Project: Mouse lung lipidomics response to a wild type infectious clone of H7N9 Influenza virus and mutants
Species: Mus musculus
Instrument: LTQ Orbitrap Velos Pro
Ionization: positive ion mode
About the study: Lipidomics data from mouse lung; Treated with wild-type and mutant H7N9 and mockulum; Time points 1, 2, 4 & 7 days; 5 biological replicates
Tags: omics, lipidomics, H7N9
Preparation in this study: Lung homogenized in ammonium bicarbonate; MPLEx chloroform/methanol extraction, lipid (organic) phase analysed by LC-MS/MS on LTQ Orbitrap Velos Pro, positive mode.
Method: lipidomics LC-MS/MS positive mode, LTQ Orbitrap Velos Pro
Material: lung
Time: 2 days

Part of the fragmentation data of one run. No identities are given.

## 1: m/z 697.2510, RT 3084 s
trace: m/z 551.4995	574.5417	184.1188	638.6119	336.3109	312.3483
minor: m/z 571.5718	679.5308
major: m/z 572.5031
dominant: m/z 573.5260

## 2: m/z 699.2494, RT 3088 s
major: m/z 389.3528	481.3871	681.5226	558.6754	664.9514	388.3257
dominant: m/z 504.1291	594.2126	575.5278	640.3500

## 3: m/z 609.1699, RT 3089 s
major: m/z 312.0345	386.1638	238.0513
dominant: m/z 387.0834	237.0707	163.0018	313.0488	239.0704	311.0639	385.1766

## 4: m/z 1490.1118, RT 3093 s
minor: m/z 783.5831	746.5856	772.5945	784.5613	707.5718	706.5139	1431.1594	782.6024
dominant: m/z 758.5706	732.5767

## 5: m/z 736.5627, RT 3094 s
trace: m/z 124.9998	188.0826	127.0037
minor: m/z 187.0810
major: m/z 186.0775	185.0768
dominant: m/z 184.0732

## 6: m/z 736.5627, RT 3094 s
trace: m/z 718.4742	188.0452	677.4893	553.6704	498.4919
minor: m/z 187.0171
major: m/z 186.0267	185.0254
dominant: m/z 184.0248

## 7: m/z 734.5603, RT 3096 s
minor: m/z 185.9912
major: m/z 184.9750
dominant: m/z 183.9684

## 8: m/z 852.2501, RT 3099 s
minor: m/z 357.1539	476.4645	770.5995	371.2288	833.7957
major: m/z 834.7612	793.6345	355.1500	667.5967
dominant: m/z 817.1771

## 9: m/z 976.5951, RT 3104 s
major: m/z 349.0597	348.2377	959.8400	944.8123	918.3676	655.7277	705.7291	393.1924
dominant: m/z 958.7449	782.8422

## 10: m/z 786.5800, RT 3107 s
trace: m/z 120.9663	623.5029	124.9999	743.4626
minor: m/z 645.4851	187.0812	164.0084
major: m/z 185.0771	186.0778
dominant: m/z 184.0734

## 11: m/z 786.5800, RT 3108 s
trace: m/z 744.2301	478.4122
minor: m/z 727.4900	187.0130	663.5820
major: m/z 184.9974	186.0274
dominant: m/z 184.0122	743.4999	645.5426

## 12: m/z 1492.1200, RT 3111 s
minor: m/z 747.7582	773.7190	1433.1021	774.7256
major: m/z 734.6099
dominant: m/z 759.6547	733.6444	760.7244	732.6190	758.6510
